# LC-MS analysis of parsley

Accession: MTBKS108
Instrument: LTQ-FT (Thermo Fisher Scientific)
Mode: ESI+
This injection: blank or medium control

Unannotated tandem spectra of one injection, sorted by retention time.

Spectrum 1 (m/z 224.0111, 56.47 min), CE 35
[151.9852] 42 / [153.0948] 42 / [165.0522] 21 / [182.9286] 999 / [200.8376] 57 / [207.1596] 585 / [208.0918] 289 / [210.0342] 27

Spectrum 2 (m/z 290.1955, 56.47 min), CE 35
[98.9024] 50 / [142.9898] 45 / [151.0067] 21 / [154.9864] 28 / [159.1955] 49 / [169.1053] 57 / [170.8493] 26 / [203.2335] 118 / [204.9281] 44 / [215.2233] 24 / [226.8630] 282 / [231.0336] 105 / [232.2000] 111 / [239.0703] 25 / [240.9202] 27 / [247.9712] 24 / [249.1753] 89 / [254.9900] 549 / [272.0062] 837 / [273.0287] 999 / [281.0662] 42

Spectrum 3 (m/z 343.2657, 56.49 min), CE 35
[307.3151] 32 / [325.2388] 999

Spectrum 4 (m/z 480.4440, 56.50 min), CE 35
[157.0485] 109 / [293.3188] 309 / [327.1642] 303 / [341.0783] 249 / [343.3611] 255 / [351.9881] 308 / [382.1767] 190 / [387.8653] 256 / [405.2840] 238 / [408.7627] 123 / [418.2895] 127 / [431.0719] 103 / [437.0640] 302 / [438.9558] 194 / [442.0011] 190 / [443.2588] 489 / [444.4254] 445 / [445.1027] 240 / [449.3826] 314 / [452.7479] 430 / [462.4641] 999 / [463.1187] 811

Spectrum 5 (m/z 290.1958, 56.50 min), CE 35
[150.0256] 30 / [169.0435] 77 / [171.0548] 25 / [171.7959] 24 / [213.1332] 31 / [220.1099] 48 / [226.7408] 210 / [230.1169] 36 / [237.1601] 32 / [241.0445] 56 / [244.0557] 43 / [254.9932] 342 / [258.9047] 48 / [272.1364] 793 / [272.9467] 999 / [280.9788] 59

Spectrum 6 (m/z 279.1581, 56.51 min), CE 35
[123.0271] 69 / [132.9069] 101 / [148.9078] 382 / [161.1489] 72 / [166.9078] 133 / [192.9861] 88 / [195.1400] 60 / [201.0911] 76 / [204.1524] 113 / [204.9921] 999 / [207.0851] 83 / [217.0079] 55 / [221.1837] 274 / [223.1762] 115 / [233.0870] 211 / [235.0720] 109 / [237.2188] 105 / [238.0296] 69 / [243.2979] 123 / [250.8723] 105 / [261.3094] 705 / [262.8259] 99

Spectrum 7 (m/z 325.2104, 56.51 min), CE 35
[213.2404] 26 / [265.1267] 22 / [267.1254] 51 / [268.2350] 652 / [269.1384] 999 / [279.2644] 21 / [289.1926] 21 / [307.1783] 111

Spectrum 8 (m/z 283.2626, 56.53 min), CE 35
[93.0798] 57 / [94.9917] 180 / [96.9713] 55 / [107.1095] 54 / [109.1101] 96 / [110.9902] 67 / [121.0598] 104 / [123.1127] 94 / [132.9316] 53 / [135.1564] 243 / [137.0403] 45 / [149.1621] 116 / [177.2035] 66 / [191.0365] 63 / [194.9218] 59 / [209.0951] 54 / [213.2136] 92 / [220.1033] 47 / [225.0284] 76 / [251.2933] 59 / [265.2251] 999 / [266.8994] 141

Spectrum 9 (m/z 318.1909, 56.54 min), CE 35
[97.0437] 80 / [108.9545] 40 / [188.0168] 42 / [191.0987] 48 / [201.1670] 44 / [213.1656] 61 / [221.2004] 79 / [224.2057] 43 / [239.0145] 48 / [251.3180] 111 / [254.3115] 44 / [255.0880] 125 / [259.0296] 54 / [268.7251] 45 / [272.1448] 111 / [273.0821] 96 / [276.9282] 72 / [282.1093] 49 / [283.0731] 451 / [299.3016] 69 / [299.9994] 741 / [301.0846] 999

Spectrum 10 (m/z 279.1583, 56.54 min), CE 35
[94.9327] 32 / [147.0881] 33 / [149.0179] 341 / [159.0717] 39 / [166.9149] 77 / [174.9091] 48 / [193.0741] 99 / [194.7939] 43 / [201.0784] 125 / [204.8370] 999 / [207.1292] 51 / [208.9994] 52 / [219.0854] 61 / [221.1613] 283 / [233.2621] 96 / [234.8098] 227 / [237.9171] 59 / [243.1820] 88 / [253.0982] 43 / [255.3098] 44 / [261.1407] 436 / [262.9566] 56

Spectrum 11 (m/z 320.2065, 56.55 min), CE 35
[96.9253] 106 / [99.0214] 129 / [113.0731] 134 / [123.1147] 146 / [126.9392] 53 / [166.9871] 98 / [169.0070] 60 / [185.0555] 210 / [195.1625] 88 / [243.0346] 283 / [244.9121] 91 / [261.7552] 74 / [271.0301] 69 / [274.2939] 67 / [275.1772] 136 / [278.0255] 56 / [279.0612] 91 / [284.0271] 132 / [284.7619] 778 / [289.1045] 82 / [302.2016] 599 / [302.9481] 999

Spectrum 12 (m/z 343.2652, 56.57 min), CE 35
[307.2028] 34 / [325.1725] 999

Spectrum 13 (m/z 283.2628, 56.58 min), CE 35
[95.0508] 216 / [109.0212] 147 / [111.0254] 45 / [121.0088] 68 / [123.0859] 94 / [135.0429] 155 / [149.1683] 103 / [151.0115] 63 / [163.0508] 50 / [177.0321] 76 / [182.8369] 39 / [195.1331] 39 / [209.2283] 50 / [211.1400] 43 / [213.2559] 58 / [225.0321] 49 / [239.0988] 84 / [241.2265] 104 / [242.0298] 48 / [247.2169] 273 / [265.1099] 999 / [266.7361] 81

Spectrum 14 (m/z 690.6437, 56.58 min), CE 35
[267.2149] 214 / [307.2564] 188 / [359.1974] 424 / [430.9760] 999 / [497.1523] 334 / [502.4918] 204 / [595.3585] 312 / [611.0653] 188 / [618.0299] 328 / [664.0368] 692 / [670.2199] 254 / [672.3138] 945 / [675.6160] 188

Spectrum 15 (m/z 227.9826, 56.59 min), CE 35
[94.9928] 27 / [149.0454] 21 / [158.0657] 21 / [168.1257] 37 / [169.1252] 23 / [169.9809] 42 / [186.9476] 999 / [191.0500] 23 / [209.0634] 145 / [210.1230] 168 / [211.1348] 107

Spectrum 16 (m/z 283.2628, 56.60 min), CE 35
[95.0483] 189 / [106.9645] 55 / [109.0270] 94 / [111.0856] 36 / [121.0856] 44 / [122.9376] 58 / [135.0205] 130 / [137.0552] 44 / [149.0331] 102 / [151.0709] 43 / [163.0312] 64 / [165.0846] 41 / [169.1680] 46 / [171.0851] 39 / [177.0871] 50 / [194.9913] 34 / [197.0726] 47 / [209.0042] 89 / [225.1166] 56 / [254.7811] 39 / [265.1548] 999 / [267.0128] 151

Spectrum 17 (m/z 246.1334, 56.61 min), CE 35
[135.1299] 27 / [200.1067] 29 / [204.8799] 231 / [210.9367] 62 / [214.1904] 27 / [222.8757] 32 / [228.1256] 192 / [228.9285] 999

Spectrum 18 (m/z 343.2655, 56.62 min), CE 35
[307.2428] 33 / [325.2372] 999

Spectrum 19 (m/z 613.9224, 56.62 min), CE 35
[295.0300] 229 / [325.2691] 90 / [337.3826] 165 / [341.3416] 105 / [358.1614] 109 / [358.9716] 112 / [367.3633] 72 / [372.8899] 95 / [485.9685] 117 / [509.1838] 124 / [518.6038] 128 / [554.8560] 132 / [560.8983] 78 / [567.3265] 99 / [572.6183] 252 / [595.7081] 999 / [596.3487] 48

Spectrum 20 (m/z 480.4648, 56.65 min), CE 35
[197.0108] 117 / [209.0950] 309 / [233.9867] 240 / [266.0904] 121 / [283.3299] 109 / [293.2243] 129 / [377.1840] 133 / [380.1723] 188 / [392.3834] 231 / [419.3073] 177 / [422.2332] 99 / [423.3424] 641 / [427.9863] 142 / [433.9649] 268 / [439.9107] 198 / [444.0946] 263 / [448.9506] 313 / [451.9763] 115 / [462.1541] 999 / [463.0882] 920 / [463.9620] 278 / [473.0764] 307

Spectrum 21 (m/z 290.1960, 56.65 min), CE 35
[113.1279] 25 / [116.1211] 20 / [169.0739] 63 / [172.0803] 61 / [185.0974] 31 / [214.2394] 21 / [221.0336] 22 / [226.8313] 194 / [232.2192] 21 / [244.2333] 29 / [249.2802] 29 / [255.0131] 367 / [259.2033] 62 / [272.0553] 537 / [273.0870] 999

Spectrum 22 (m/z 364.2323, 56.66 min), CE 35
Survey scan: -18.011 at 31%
[168.8454] 177 / [170.0379] 98 / [238.0067] 137 / [251.1662] 167 / [268.0761] 134 / [280.2357] 340 / [290.7872] 117 / [301.0858] 184 / [304.0236] 118 / [306.2306] 116 / [319.1298] 140 / [322.7750] 190 / [323.7230] 100 / [328.9830] 404 / [330.1078] 174 / [334.2871] 90 / [335.8970] 94 / [337.1235] 164 / [346.2641] 999 / [347.2857] 282 / [348.2068] 97 / [355.2629] 204

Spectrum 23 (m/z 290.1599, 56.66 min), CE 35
[95.9791] 40 / [98.8706] 31 / [121.0066] 55 / [122.9311] 46 / [139.1339] 29 / [147.1225] 35 / [155.0056] 39 / [171.8934] 22 / [175.1730] 27 / [184.9762] 27 / [191.1747] 29 / [200.1166] 50 / [225.1749] 22 / [226.8732] 384 / [241.0193] 25 / [245.3011] 24 / [254.7932] 390 / [258.9020] 41 / [268.8449] 30 / [272.1606] 751 / [272.9804] 999 / [277.9509] 39

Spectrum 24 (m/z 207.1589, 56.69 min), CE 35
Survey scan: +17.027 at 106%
[88.9505] 199 / [100.9897] 25 / [119.0311] 21 / [133.0801] 421 / [145.0576] 286 / [151.0408] 999 / [179.0575] 23 / [189.1250] 67 / [191.0441] 25

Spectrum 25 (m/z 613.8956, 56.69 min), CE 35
[266.1530] 539 / [271.1986] 196 / [281.1727] 313 / [335.3293] 182 / [352.8806] 752 / [381.3796] 332 / [387.9119] 292 / [411.4080] 907 / [427.3574] 216 / [453.1845] 224 / [467.1072] 169 / [481.4392] 284 / [495.9092] 332 / [514.4218] 480 / [533.5453] 448 / [555.3223] 205 / [560.4101] 299 / [570.1077] 230 / [578.9203] 346 / [586.8881] 264 / [595.3063] 999 / [602.1395] 237

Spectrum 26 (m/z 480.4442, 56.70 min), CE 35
[172.9205] 203 / [178.9136] 140 / [180.1597] 115 / [199.1870] 220 / [252.8252] 104 / [267.3286] 130 / [288.3152] 178 / [293.2914] 138 / [336.3572] 299 / [341.3853] 126 / [347.0866] 154 / [365.2309] 133 / [381.3972] 134 / [393.1116] 320 / [397.9579] 262 / [402.3648] 166 / [435.2508] 414 / [438.2886] 324 / [444.2974] 435 / [445.0992] 349 / [462.1561] 999 / [462.7738] 576

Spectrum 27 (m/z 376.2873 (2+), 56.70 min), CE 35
[123.0919] 57 / [169.2370] 75 / [183.0508] 41 / [187.2851] 56 / [214.5349] 40 / [219.0009] 64 / [249.2542] 39 / [285.4955] 46 / [299.0541] 54 / [312.6483] 108 / [313.4135] 37 / [316.2326] 44 / [326.5753] 89 / [327.3072] 104 / [330.2314] 39 / [331.0318] 126 / [335.0392] 99 / [340.8271] 408 / [345.1283] 71 / [358.5159] 999 / [456.3098] 47 / [456.9798] 58

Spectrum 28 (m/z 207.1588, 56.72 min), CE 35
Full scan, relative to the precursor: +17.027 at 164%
[88.9751] 203 / [100.9119] 30 / [133.0519] 496 / [145.0499] 294 / [150.9879] 999 / [179.0761] 21 / [189.0578] 65 / [190.9865] 32

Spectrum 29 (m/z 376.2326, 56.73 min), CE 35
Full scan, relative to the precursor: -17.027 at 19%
[114.9770] 101 / [119.0235] 156 / [150.9249] 88 / [153.1187] 153 / [156.8281] 190 / [181.0836] 153 / [185.1759] 105 / [223.0290] 90 / [224.0748] 178 / [225.0305] 113 / [237.1935] 88 / [266.9973] 76 / [292.9816] 324 / [304.0378] 76 / [319.2131] 85 / [330.0984] 126 / [331.1770] 206 / [334.7681] 212 / [340.8987] 619 / [357.1958] 81 / [358.2619] 999 / [359.0075] 922

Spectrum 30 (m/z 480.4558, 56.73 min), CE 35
[136.9820] 99 / [161.1485] 143 / [186.1092] 115 / [277.9874] 205 / [306.3501] 298 / [323.0590] 132 / [325.8588] 147 / [349.2594] 140 / [369.3358] 122 / [394.9939] 203 / [399.1266] 120 / [407.2382] 94 / [417.2843] 141 / [420.3482] 150 / [423.2649] 244 / [434.1970] 124 / [444.6929] 366 / [445.3494] 338 / [451.9252] 86 / [462.4499] 999 / [463.2305] 640 / [463.9160] 105

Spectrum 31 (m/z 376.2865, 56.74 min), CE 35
[114.9868] 70 / [123.1459] 150 / [124.9612] 99 / [154.9083] 61 / [203.0378] 105 / [215.0073] 102 / [253.9381] 42 / [272.8925] 59 / [292.1780] 45 / [293.1254] 98 / [294.2935] 60 / [295.0703] 74 / [300.2098] 45 / [301.1195] 92 / [312.9555] 165 / [319.3542] 46 / [323.0094] 110 / [327.1661] 97 / [334.9597] 222 / [340.1447] 275 / [341.0010] 999 / [359.2484] 382

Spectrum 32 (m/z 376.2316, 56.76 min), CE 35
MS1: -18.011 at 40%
[156.8020] 253 / [164.9873] 86 / [176.9550] 76 / [183.1814] 91 / [193.2005] 73 / [262.9927] 141 / [271.2822] 115 / [273.0550] 71 / [288.2634] 235 / [295.2914] 70 / [301.0441] 87 / [305.2396] 122 / [313.0187] 192 / [317.1570] 110 / [327.2444] 143 / [335.0432] 224 / [340.4189] 534 / [341.0498] 931 / [346.1253] 76 / [358.3201] 810 / [359.0612] 999 / [367.8013] 96

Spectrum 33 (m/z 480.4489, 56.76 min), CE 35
[169.1435] 114 / [195.1481] 90 / [234.8712] 120 / [253.0582] 54 / [269.9231] 75 / [292.1109] 93 / [307.3580] 67 / [330.8540] 351 / [347.6648] 193 / [361.3748] 148 / [379.3091] 74 / [391.4839] 90 / [406.7297] 78 / [413.3277] 75 / [422.3319] 282 / [434.4230] 224 / [444.3750] 339 / [445.1723] 138 / [445.8581] 54 / [462.0799] 999 / [462.7807] 216 / [463.5289] 239

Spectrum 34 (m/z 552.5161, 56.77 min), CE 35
[226.9573] 396 / [234.1928] 714 / [260.7412] 273 / [291.0017] 806 / [334.1647] 256 / [379.2098] 313 / [381.8799] 547 / [392.9382] 314 / [395.3177] 671 / [416.2744] 802 / [439.2081] 413 / [457.2625] 381 / [462.1864] 248 / [465.0962] 348 / [490.2302] 336 / [495.3829] 566 / [498.2632] 273 / [499.4947] 999 / [524.1855] 297 / [534.2850] 982 / [535.1426] 899 / [536.4416] 380

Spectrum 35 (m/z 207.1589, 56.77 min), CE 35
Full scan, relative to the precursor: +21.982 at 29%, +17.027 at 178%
[88.9133] 215 / [106.9951] 21 / [133.0437] 625 / [145.0371] 339 / [151.0614] 999 / [161.0582] 24 / [163.0818] 27 / [178.8028] 28 / [189.0914] 95 / [190.9852] 36

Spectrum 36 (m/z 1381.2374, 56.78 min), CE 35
[1173.3300] 999

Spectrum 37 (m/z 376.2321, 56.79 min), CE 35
[123.0792] 94 / [136.9813] 51 / [142.1537] 34 / [171.2057] 32 / [181.1436] 67 / [183.0542] 87 / [185.0337] 60 / [195.2010] 58 / [261.8439] 44 / [265.1048] 81 / [267.2253] 112 / [272.9597] 267 / [283.3075] 137 / [318.2430] 34 / [327.1211] 110 / [330.9865] 101 / [334.7837] 144 / [340.8937] 666 / [345.1791] 154 / [356.7626] 58 / [358.7231] 999 / [359.3850] 119

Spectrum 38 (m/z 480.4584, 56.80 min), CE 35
[171.0612] 86 / [177.0225] 90 / [183.1892] 156 / [299.1030] 60 / [318.3847] 60 / [322.3506] 59 / [327.2828] 72 / [347.7963] 77 / [393.3018] 207 / [407.1015] 88 / [420.1095] 62 / [421.0965] 71 / [422.1430] 82 / [423.0309] 101 / [428.9561] 69 / [436.8305] 65 / [445.3955] 68 / [451.2776] 130 / [455.9313] 61 / [462.3029] 570 / [463.2846] 999 / [472.1364] 105

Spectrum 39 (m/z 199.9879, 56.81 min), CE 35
[68.9544] 28 / [80.9384] 23 / [83.0206] 33 / [83.9923] 27 / [96.8875] 26 / [97.9773] 29 / [108.0860] 21 / [111.9751] 22 / [158.9545] 999 / [181.0066] 23 / [182.0893] 46 / [183.1034] 46

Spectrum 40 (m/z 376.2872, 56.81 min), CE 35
[122.9756] 41 / [156.9324] 100 / [169.0631] 64 / [177.8256] 44 / [180.1271] 37 / [183.1863] 34 / [194.9892] 40 / [221.0244] 34 / [242.2523] 35 / [249.0612] 42 / [256.8963] 34 / [271.2754] 49 / [312.9839] 129 / [319.1407] 53 / [327.1559] 104 / [330.2581] 55 / [330.9704] 72 / [334.8917] 77 / [340.9335] 533 / [355.0846] 45 / [357.8040] 140 / [358.8053] 999

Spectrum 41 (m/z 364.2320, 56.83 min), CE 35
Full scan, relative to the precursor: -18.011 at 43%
[111.1305] 68 / [112.9888] 47 / [121.1308] 44 / [139.0776] 140 / [197.0692] 99 / [211.1459] 58 / [224.1696] 52 / [228.2701] 47 / [246.2649] 74 / [251.3003] 77 / [269.0871] 53 / [301.2299] 158 / [304.7794] 129 / [308.0399] 46 / [310.6696] 75 / [320.3395] 107 / [322.8856] 120 / [328.2005] 188 / [328.8711] 139 / [346.1563] 999 / [346.9913] 302 / [355.3532] 40

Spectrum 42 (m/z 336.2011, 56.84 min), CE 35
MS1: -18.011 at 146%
[96.9423] 139 / [110.9432] 82 / [115.1519] 119 / [123.1171] 339 / [133.0306] 163 / [157.0080] 118 / [168.9087] 85 / [173.0489] 150 / [186.9662] 87 / [192.8962] 80 / [202.8065] 76 / [220.1432] 80 / [248.1923] 103 / [287.2687] 176 / [295.1113] 263 / [299.9890] 145 / [300.7535] 292 / [312.0823] 88 / [318.2542] 999 / [319.0858] 231 / [321.1536] 154 / [326.7227] 85

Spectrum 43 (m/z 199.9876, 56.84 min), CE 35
[83.0034] 25 / [97.0745] 30 / [97.9560] 36 / [100.0484] 27 / [121.9417] 22 / [158.9456] 999 / [162.9335] 20 / [181.0853] 34 / [182.1807] 39 / [183.1474] 36

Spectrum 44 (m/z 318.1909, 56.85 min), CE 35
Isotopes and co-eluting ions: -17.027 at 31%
[96.9756] 155 / [112.9815] 98 / [152.9685] 150 / [155.0744] 95 / [164.9780] 162 / [169.0850] 110 / [170.9501] 80 / [183.1494] 145 / [215.0683] 112 / [227.0627] 105 / [237.1486] 85 / [265.1159] 82 / [269.0762] 166 / [272.1421] 145 / [273.1959] 225 / [276.8021] 107 / [282.2749] 197 / [283.1121] 571 / [297.3727] 94 / [300.0465] 741 / [301.0200] 999 / [302.2721] 98

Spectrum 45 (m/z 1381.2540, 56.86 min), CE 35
[1362.4441] 999

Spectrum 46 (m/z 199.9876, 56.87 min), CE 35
[68.8970] 28 / [81.0211] 28 / [83.0003] 34 / [84.0572] 36 / [96.0379] 22 / [97.0683] 28 / [98.0858] 22 / [100.0584] 26 / [110.9644] 38 / [111.9103] 26 / [122.1045] 31 / [157.8280] 33 / [158.8985] 999 / [179.0402] 22 / [181.1678] 25 / [182.0120] 29

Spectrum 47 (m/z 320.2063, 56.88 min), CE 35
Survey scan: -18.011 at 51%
[96.9771] 170 / [99.0609] 252 / [100.9338] 70 / [113.1345] 146 / [123.1319] 177 / [124.9837] 121 / [127.0587] 106 / [139.0391] 74 / [140.9814] 77 / [185.0603] 275 / [204.1595] 67 / [211.0521] 94 / [226.7412] 89 / [243.0717] 420 / [246.1258] 64 / [256.9908] 77 / [264.0033] 67 / [279.2135] 90 / [288.7238] 67 / [299.1530] 76 / [302.2007] 870 / [302.9991] 999

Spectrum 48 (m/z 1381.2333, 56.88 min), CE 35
[1278.6079] 624 / [1363.5250] 999

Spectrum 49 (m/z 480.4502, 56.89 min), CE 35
[160.2026] 49 / [162.8327] 77 / [215.0046] 145 / [232.9710] 51 / [248.1262] 77 / [264.1707] 66 / [334.3604] 49 / [337.2039] 76 / [338.2354] 61 / [348.1028] 87 / [367.3759] 116 / [371.1254] 73 / [408.1925] 77 / [418.3445] 58 / [420.2225] 121 / [421.2561] 165 / [423.2598] 179 / [423.8693] 56 / [435.3525] 215 / [445.0799] 109 / [462.3796] 999 / [463.2540] 258

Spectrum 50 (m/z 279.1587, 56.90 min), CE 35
[148.9815] 399 / [161.0709] 51 / [163.0682] 58 / [167.0246] 66 / [175.2040] 69 / [176.9881] 39 / [191.1336] 51 / [193.1416] 40 / [197.0593] 57 / [201.1503] 77 / [203.1880] 76 / [204.7715] 999 / [219.2270] 75 / [221.1554] 180 / [235.1660] 155 / [243.1519] 187 / [251.3185] 148 / [252.9622] 68 / [261.1503] 375 / [261.8961] 56 / [262.7752] 98 / [265.0438] 59

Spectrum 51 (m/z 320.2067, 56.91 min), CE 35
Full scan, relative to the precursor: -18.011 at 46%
[96.9264] 156 / [99.0163] 132 / [113.1437] 82 / [126.8991] 108 / [141.0886] 55 / [156.9302] 85 / [167.1976] 106 / [180.8137] 62 / [185.0945] 130 / [242.8180] 331 / [244.9677] 117 / [257.1352] 59 / [267.0845] 57 / [271.2254] 88 / [274.2618] 106 / [278.9115] 199 / [284.0008] 176 / [284.8033] 796 / [300.0252] 62 / [301.2824] 108 / [302.2647] 999 / [303.1679] 759

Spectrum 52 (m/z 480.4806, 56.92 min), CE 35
[171.2088] 180 / [179.2203] 66 / [209.1228] 182 / [251.2043] 66 / [256.8784] 92 / [290.1336] 72 / [296.7000] 232 / [333.2353] 236 / [386.3750] 147 / [389.1393] 72 / [391.2886] 261 / [398.4056] 168 / [418.8259] 255 / [427.3664] 234 / [435.3693] 78 / [443.9532] 66 / [444.9852] 72 / [448.4178] 142 / [460.8634] 89 / [461.8300] 349 / [462.7435] 999 / [463.3740] 220

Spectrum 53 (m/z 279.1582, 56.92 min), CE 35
[122.9709] 51 / [133.0294] 54 / [135.1273] 60 / [144.9920] 44 / [147.0118] 45 / [149.0256] 451 / [161.1325] 42 / [167.0299] 64 / [177.0154] 39 / [187.1614] 35 / [191.0813] 72 / [192.8006] 158 / [200.9542] 56 / [203.2177] 39 / [204.8899] 999 / [221.1643] 236 / [233.1120] 129 / [234.8606] 160 / [237.2656] 105 / [243.2592] 150 / [261.1977] 419 / [263.0999] 84

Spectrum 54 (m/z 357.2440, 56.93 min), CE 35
[155.1579] 26 / [161.1364] 23 / [168.9265] 25 / [181.1253] 23 / [209.0587] 35 / [225.1912] 20 / [245.2210] 27 / [263.2963] 47 / [269.1635] 22 / [286.8886] 28 / [297.3401] 45 / [311.1206] 29 / [315.9767] 101 / [321.2260] 118 / [337.3509] 22 / [338.6835] 76 / [339.2926] 999

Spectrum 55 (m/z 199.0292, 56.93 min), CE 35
[68.9849] 699 / [71.0750] 145 / [72.0967] 253 / [78.9727] 278 / [81.0074] 559 / [84.9698] 164 / [86.0584] 198 / [93.0105] 437 / [95.0200] 540 / [96.9505] 999 / [100.0006] 335 / [106.9568] 629 / [109.0997] 225 / [111.0731] 479 / [114.0136] 362 / [120.9665] 568 / [125.0825] 233 / [128.1438] 171 / [139.0604] 191 / [158.0381] 508 / [163.1310] 234 / [181.1352] 442

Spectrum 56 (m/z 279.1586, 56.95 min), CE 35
[95.1312] 60 / [127.8768] 43 / [135.1344] 100 / [149.1719] 457 / [161.0421] 55 / [175.0065] 61 / [191.2460] 42 / [193.0568] 170 / [201.0443] 172 / [203.0673] 99 / [204.1003] 80 / [204.8108] 999 / [208.9638] 58 / [217.0802] 154 / [219.2080] 150 / [221.0659] 200 / [223.0403] 56 / [232.9960] 213 / [234.9453] 285 / [238.1996] 40 / [261.2237] 696 / [262.8556] 107

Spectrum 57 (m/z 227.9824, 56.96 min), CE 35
[94.8601] 23 / [169.1319] 54 / [170.0701] 29 / [175.1708] 54 / [186.9569] 999 / [193.1130] 83 / [209.2153] 116 / [210.1606] 163 / [211.0830] 91

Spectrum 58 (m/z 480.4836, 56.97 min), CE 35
[156.9088] 278 / [181.0028] 137 / [184.8826] 222 / [213.1338] 335 / [276.0359] 128 / [309.1850] 209 / [331.1310] 249 / [351.1462] 116 / [355.1746] 160 / [379.4219] 220 / [398.8918] 211 / [400.2259] 404 / [405.3586] 185 / [420.1514] 179 / [423.2201] 225 / [427.0380] 222 / [434.2857] 200 / [436.0731] 255 / [437.0906] 147 / [438.0754] 116 / [462.3280] 999 / [463.3526] 151

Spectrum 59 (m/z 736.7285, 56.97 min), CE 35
[423.9541] 280 / [639.3215] 999 / [680.0966] 460 / [690.0776] 400

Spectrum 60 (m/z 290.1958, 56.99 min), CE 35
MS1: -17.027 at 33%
[127.1346] 21 / [142.9354] 26 / [169.0668] 119 / [176.9067] 32 / [185.0889] 68 / [204.8694] 20 / [211.1974] 25 / [213.2050] 23 / [216.1043] 26 / [226.8291] 297 / [240.9745] 31 / [247.9251] 94 / [249.0326] 135 / [254.8458] 148 / [262.9451] 25 / [272.2459] 519 / [273.0729] 999
